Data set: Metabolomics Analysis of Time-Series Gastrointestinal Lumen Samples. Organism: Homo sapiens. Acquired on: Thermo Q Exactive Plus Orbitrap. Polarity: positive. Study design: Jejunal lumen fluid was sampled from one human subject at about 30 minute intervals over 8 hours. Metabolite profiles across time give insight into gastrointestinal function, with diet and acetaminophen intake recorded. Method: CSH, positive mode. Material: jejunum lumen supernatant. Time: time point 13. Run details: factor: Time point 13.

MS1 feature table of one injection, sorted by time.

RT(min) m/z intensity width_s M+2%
5.71 563.469 3.7e5 4 -
5.71 218.921 1.6e5 23 -
5.72 625.627 4.5e5 3 -
5.72 576.478 2.2e5 2 -
5.72 436.329 2.1e5 11 -
5.72 650.575 1.7e5 3 -
5.72 582.559 1.6e5 2 -
5.72 790.562 1.4e5 8 -
5.73 758.617 6.9e5 3 10
5.73 139.124 6.8e5 33 -
5.73 780.599 6.5e5 3 11
5.73 639.643 3.6e5 3 -
5.73 320.257 3.2e5 24 -
5.73 415.274 2.2e5 25 -
5.73 733.625 2.0e5 3 -
5.73 753.551 2.0e5 4 -
5.73 214.064 1.7e5 4 -
5.73 383.365 1.7e5 4 -
5.73 336.252 1.6e5 5 -
5.73 583.580 1.3e5 3 -
5.73 138.128 1.3e5 21 -
5.73 214.120 1.3e5 3 -
5.74 748.589 3.6e5 4 -
5.74 214.110 2.8e5 23 -
5.74 356.911 2.5e5 24 -
5.74 424.898 2.0e5 23 -
5.74 140.069 1.4e5 2 -
5.74 159.027 1.2e5 9 -
5.74 125.108 3.8e5 167 -
5.75 214.116 1.6e5 12 -
5.76 135.102 6.2e5 4 -
5.76 214.106 4.5e5 39 -
5.77 131.163 7.0e5 4 -
5.77 220.935 2.5e5 26 -
5.77 800.664 1.3e5 5 -
5.78 130.162 1.5e5 4 -
5.78 142.160 1.2e5 13 -
5.79 153.139 1.8e5 28 -
5.80 449.339 2.7e5 17 -
5.80 186.222 1.3e5 8 -
5.80 435.323 5.2e5 26 -
5.81 564.537 1.7e5 4 -
5.82 214.150 5.6e5 2 -
5.82 586.519 2.3e5 3 -
5.82 214.068 1.7e5 12 -
5.82 768.599 1.5e5 4 -
5.82 745.625 1.4e5 4 -
5.84 135.102 6.3e5 22 -
5.84 172.207 2.0e5 53 -
5.86 187.058 2.1e5 49 -
5.86 214.113 1.6e5 7 -
5.87 675.456 3.7e5 4 -
5.87 770.618 3.5e5 7 -
5.87 697.438 1.5e5 3 -
5.87 306.280 1.2e5 2 -
5.87 977.619 1.2e5 3 -
5.87 792.600 7.4e5 7 -
5.87 800.620 7.1e5 3 16
5.87 547.348 5.8e5 3 16
5.87 941.710 3.1e5 5 -
5.87 638.611 2.6e5 5 -
5.87 822.601 2.2e5 4 -
5.87 603.314 2.1e5 3 -
5.87 969.740 2.1e5 5 -
5.87 964.785 2.1e5 6 -
5.87 936.753 2.0e5 5 -
5.87 610.416 1.5e5 3 -
5.87 844.584 1.4e5 3 -
5.87 749.550 1.3e5 3 -
5.87 748.545 1.3e5 3 -
5.88 196.160 1.6e5 19 -
5.88 196.220 1.2e5 9 -
5.89 198.196 1.4e5 3 -
5.90 131.163 7.9e5 23 -
5.91 283.276 2.3e5 27 -
5.91 239.226 1.6e5 14 -
5.91 180.160 1.5e5 16 -
5.91 639.614 1.4e5 5 -
5.92 488.874 1.7e5 11 -
5.92 774.604 1.5e5 4 -
5.92 436.329 1.5e5 6 -
5.92 159.027 1.4e5 5 -
5.92 970.743 1.3e5 4 -
5.92 534.874 1.3e5 9 -
5.93 560.473 7.5e5 4 -
5.93 429.242 6.0e5 13 -
5.93 515.415 3.0e5 4 -
5.93 352.899 2.4e5 23 -
5.93 803.546 2.3e5 9 -
5.93 616.535 1.7e5 4 -
5.93 553.371 1.4e5 4 -
5.93 532.442 8.4e5 4 -
5.93 537.538 6.2e5 5 -
5.93 562.519 5.3e5 5 -
5.93 430.915 5.1e5 24 -
5.93 216.924 4.2e5 25 -
5.93 559.520 2.9e5 5 -
5.93 225.210 2.6e5 23 -
5.93 472.904 2.6e5 24 -
5.93 720.593 2.4e5 5 -
5.93 602.520 2.3e5 4 -
5.93 638.658 2.1e5 5 -
5.93 318.242 2.1e5 23 -
5.93 214.068 2.0e5 6 -
5.93 210.059 1.6e5 10 -
5.94 541.541 2.6e5 5 -
5.94 540.892 2.0e5 24 -
5.94 214.116 1.6e5 3 -
5.95 196.162 1.5e5 19 -
5.96 362.928 5.5e5 25 -
5.96 288.923 5.5e5 25 -
5.96 582.596 2.7e5 4 -
5.96 563.523 1.9e5 4 -
5.96 217.106 1.4e5 9 -
5.97 540.537 5.8e5 5 -
5.97 721.563 4.4e5 5 -
5.97 214.113 1.9e5 4 -
5.97 624.643 1.8e5 5 -
5.97 812.622 1.7e5 6 -
5.97 466.887 1.6e5 7 -
5.97 278.894 1.6e5 23 -
5.97 398.899 1.3e5 6 -
5.97 366.374 1.2e5 7 -
5.97 294.940 2.3e5 24 -
5.97 608.879 1.8e5 8 -
5.97 258.151 1.5e5 6 -
5.98 211.194 1.2e5 6 -
5.98 752.604 1.2e5 3 -
5.99 214.036 5.8e5 5 -
5.99 420.887 2.6e5 23 -
5.99 297.291 1.6e5 4 -
6.00 158.965 2.4e5 25 -
6.00 144.175 1.4e5 3 -
6.01 214.150 4.8e5 3 -
6.01 1075.717 4.0e5 2 -
6.02 575.523 6.7e5 3 -
6.02 1363.862 3.7e5 2 -
6.02 746.608 2.8e5 5 -
6.03 226.218 2.8e5 239 -
6.04 214.147 7.4e5 29 -
6.04 723.535 5.6e5 5 -
6.04 792.609 5.6e5 4 -
6.04 648.431 3.6e5 5 -
6.04 821.414 3.5e5 6 -
6.04 750.934 3.3e5 3 -
6.04 680.802 3.2e5 3 -
6.05 663.766 6.2e5 2 -
6.05 1429.032 5.5e5 3 -
6.05 723.512 4.7e5 5 -
6.05 633.410 2.3e5 5 -
6.06 1416.020 3.4e5 4 -
6.06 214.109 2.6e5 4 -
6.07 149.212 8.5e5 4 -
6.07 170.368 8.3e5 4 -
6.07 753.425 7.8e5 6 -
6.07 149.323 7.7e5 4 -
6.07 153.070 7.0e5 3 -
6.07 765.662 5.8e5 5 -
6.07 170.373 5.6e5 4 -
6.07 858.620 4.7e5 3 -
6.07 680.151 4.6e5 2 -
6.07 724.516 4.1e5 2 -
6.07 1457.062 3.9e5 4 -
6.07 149.435 3.0e5 3 -
6.07 793.612 2.5e5 4 -
6.07 166.367 2.3e5 4 -
6.07 860.635 2.3e5 5 -
6.07 668.198 2.1e5 3 -
6.07 1357.948 1.7e5 4 -
6.07 149.763 1.5e5 5 -
6.07 610.579 8.7e5 3 -
6.07 191.391 8.7e5 4 -
6.07 233.037 8.5e5 3 -
6.07 187.888 7.9e5 4 -
6.07 177.130 6.1e5 5 -
6.07 191.397 5.7e5 4 -
6.07 168.058 5.4e5 4 -
6.07 187.893 5.3e5 5 -
6.07 177.376 4.2e5 5 -
6.07 177.381 2.9e5 2 -
6.07 231.110 2.5e5 3 -
6.07 152.438 2.0e5 4 -
6.08 1398.993 7.1e5 3 -
6.08 152.326 2.2e5 4 -
6.10 701.412 7.6e5 4 -
6.11 1075.718 2.8e5 4 -
6.12 862.602 1.6e5 5 -
6.13 210.059 1.4e5 3 -
6.14 298.275 1.3e5 3 -
6.14 196.180 1.6e5 11 -
6.14 198.197 1.5e5 8 -
6.16 214.036 5.7e5 6 -
6.16 520.475 3.3e5 4 -
6.16 548.506 1.7e5 3 -
6.17 214.151 5.0e5 6 -
6.18 214.957 1.8e5 6 -
6.18 213.229 1.8e5 7 -
6.18 759.640 1.2e5 2 -
6.18 122.097 1.2e5 7 -
6.19 814.636 1.5e5 4 -
6.19 142.160 1.3e5 3 -
6.20 436.329 1.8e5 10 -
6.21 217.106 1.4e5 7 -
6.21 762.604 3.0e5 5 -
6.23 142.004 4.3e5 17 -
6.24 151.097 2.1e5 13 -
6.24 218.921 1.7e5 15 -
6.24 842.675 2.9e5 5 -
6.24 838.642 1.6e5 5 -
6.24 278.894 1.6e5 12 -
6.24 214.117 1.4e5 7 -
6.24 398.899 1.4e5 8 -
6.24 186.222 1.3e5 9 -
6.25 214.032 7.4e5 24 -
6.25 864.658 4.2e5 5 27
6.25 569.572 1.6e5 6 -
6.26 788.620 4.5e5 6 18
6.26 214.110 2.7e5 25 -
6.26 356.911 2.5e5 16 -
6.26 214.068 1.8e5 12 -
6.26 530.862 1.6e5 6 -
6.26 466.887 1.5e5 14 -
6.26 816.659 1.4e5 3 -
6.26 198.197 1.4e5 3 -
6.28 568.569 4.1e5 5 -
6.28 488.875 1.6e5 11 -
6.28 214.151 5.8e5 5 -
6.28 214.071 3.4e5 18 -
6.28 239.226 1.7e5 9 -
6.29 135.102 6.2e5 9 -
6.29 294.940 2.5e5 13 -
6.29 608.879 1.8e5 8 -
6.30 420.887 3.2e5 12 -
6.30 472.904 3.0e5 14 -
6.30 352.899 2.5e5 14 -
6.31 534.875 1.5e5 3 -
6.31 778.620 1.4e5 3 -
6.31 550.631 5.8e5 4 -
6.31 540.892 2.7e5 12 -
6.31 803.547 2.5e5 12 -
6.31 430.245 1.9e5 10 -
6.31 424.898 1.8e5 13 -
6.32 196.160 1.6e5 27 -
6.33 153.139 1.9e5 21 -
6.34 196.180 1.5e5 5 -
6.34 214.113 1.9e5 6 -
6.35 359.328 1.2e5 6 -
6.35 195.186 1.2e5 3 -
6.36 343.333 2.4e5 41 -
6.36 450.359 1.8e5 4 -
6.36 196.162 1.7e5 23 -
6.36 214.116 1.7e5 4 -
6.36 968.484 1.4e5 5 -
6.36 422.328 1.3e5 3 -
6.36 469.330 1.2e5 3 -
6.37 832.509 3.9e5 5 -
6.37 900.497 2.4e5 5 -
6.37 350.255 2.0e5 16 -
6.37 828.696 1.9e5 5 -
6.37 908.652 1.6e5 4 -
6.37 579.537 1.4e5 4 -
6.37 383.365 1.4e5 3 -
6.37 822.479 1.3e5 2 -
6.38 438.350 3.1e5 65 -
6.38 236.169 2.1e5 11 -
6.39 158.035 1.2e5 11 -
6.40 341.318 2.0e5 13 -
6.40 197.168 1.2e5 28 -
6.40 214.106 4.2e5 11 -
6.40 786.648 1.4e5 4 -
6.41 214.150 5.8e5 3 -
6.41 214.036 5.6e5 3 -
6.41 449.339 3.4e5 6 -
6.41 588.535 3.3e5 4 -
6.41 808.631 2.4e5 6 -
6.41 566.553 2.0e5 4 -
6.43 159.027 1.3e5 21 -
6.44 336.252 1.9e5 44 -
6.46 220.052 1.5e5 5 -
6.47 142.004 3.8e5 12 -
6.47 142.997 3.1e5 251 -
6.50 213.228 1.5e5 13 -
6.50 774.649 2.1e5 5 -
6.51 796.631 5.3e5 4 19
6.51 828.651 3.0e5 4 -
6.51 180.103 1.6e5 11 -
6.51 846.646 1.2e5 5 -
6.54 214.036 5.9e5 3 -
6.54 196.180 1.5e5 15 -
6.55 804.549 1.3e5 10 -
6.55 666.642 1.2e5 3 -
6.56 430.245 2.3e5 19 -
6.56 239.226 2.0e5 26 -
6.56 153.139 2.1e5 16 -
6.57 663.456 1.5e5 5 -
6.57 252.047 1.3e5 7 -
6.58 288.923 5.3e5 224 -
6.58 214.065 2.3e5 9 -
6.59 220.935 2.3e5 113 -
6.59 610.579 2.1e5 5 -
6.59 698.659 1.8e5 4 -
6.59 808.630 1.4e5 4 -
6.60 632.561 4.0e5 4 -
6.62 214.030 5.1e5 2 -
6.62 214.110 3.2e5 8 -
6.62 866.673 2.4e5 5 -
6.62 844.690 1.2e5 4 -
6.63 840.658 2.9e5 5 -
6.63 196.181 1.8e5 13 -
6.63 258.151 1.5e5 17 -
6.64 667.693 1.5e5 5 -
6.64 198.197 1.4e5 5 -
6.65 587.551 3.4e5 5 -
6.65 818.675 1.8e5 5 -
6.66 565.569 8.7e5 5 10
6.66 841.660 1.7e5 5 -
6.66 666.690 3.4e5 4 -
6.66 569.435 1.3e5 3 -
6.67 610.627 4.0e5 5 -
6.67 652.674 3.7e5 4 10
6.68 214.149 6.9e5 10 -
6.68 196.162 1.6e5 17 -
6.71 131.163 7.8e5 21 -
6.72 139.124 7.1e5 25 -
6.72 848.662 1.6e5 6 -
6.72 499.453 1.4e5 4 -
6.73 213.229 1.5e5 11 -
6.75 822.647 6.7e5 6 29
6.75 217.106 1.9e5 26 -
6.75 422.884 1.3e5 6 -
6.75 679.433 1.2e5 4 -
6.76 800.665 3.5e5 5 28
6.76 724.492 1.7e5 3 -
6.76 211.194 1.4e5 23 -
6.76 214.033 7.0e5 21 -
6.77 214.146 6.9e5 7 -
6.79 158.020 1.3e5 6 -
6.79 142.004 3.6e5 23 -
6.79 196.160 1.7e5 23 -
6.81 994.721 1.2e5 3 -
6.82 429.242 6.8e5 43 -
6.82 803.547 2.6e5 25 -
6.82 813.692 1.6e5 3 -
6.82 812.695 1.6e5 3 -
6.82 972.738 1.4e5 4 -
6.82 258.151 1.3e5 5 -
6.82 805.592 3.6e5 3 -
6.82 749.626 1.9e5 4 -
6.82 784.664 1.8e5 5 -
6.83 278.894 1.7e5 12 -
6.83 214.113 1.7e5 3 -
6.83 196.181 1.5e5 5 -
6.83 214.064 1.4e5 3 -
6.84 346.882 1.4e5 12 -
6.84 196.220 1.2e5 16 -
6.85 787.672 1.7e5 5 -
6.85 180.160 1.6e5 5 -
6.85 281.268 1.3e5 3 -
6.86 135.102 6.5e5 14 -
6.87 944.744 2.2e5 7 -
6.87 848.662 1.6e5 3 -
6.88 604.569 8.7e5 5 13
6.88 196.167 4.4e5 5 -
6.88 532.483 4.1e5 5 -
6.88 590.554 2.9e5 5 -
6.88 1083.934 2.2e5 4 -
6.88 205.123 1.9e5 3 -
6.88 214.068 1.8e5 3 -
6.88 216.081 1.5e5 6 -
6.89 575.517 6.6e5 5 -
6.89 562.522 3.3e5 5 -
6.89 477.423 2.4e5 4 -
6.89 499.453 1.6e5 4 -
6.89 214.116 1.7e5 8 -
6.89 198.197 1.4e5 10 -
6.90 214.145 6.0e5 6 -
6.90 196.181 1.7e5 7 -
6.90 209.202 1.5e5 2 -
6.90 137.378 1.4e5 4 -
6.91 137.124 5.9e5 4 -
6.91 555.468 5.0e5 5 -
6.91 800.665 4.8e5 5 -
6.91 137.127 3.5e5 5 -
6.91 149.060 3.0e5 5 -
6.91 589.533 2.4e5 6 -
6.91 137.375 2.3e5 4 -
6.91 163.113 2.0e5 4 -
6.91 144.132 1.8e5 4 -
6.91 492.441 1.5e5 5 -
6.91 548.265 1.4e5 4 -
6.91 548.734 1.4e5 2 -
6.91 219.176 1.4e5 3 -
6.92 822.647 5.8e5 6 25
6.92 214.106 4.7e5 78 -
6.92 195.124 3.2e5 166 -
6.92 844.691 2.8e5 5 -
6.92 200.193 1.9e5 29 -
6.92 943.741 2.7e5 7 -
6.94 866.673 3.4e5 5 -
6.95 214.068 1.8e5 9 -
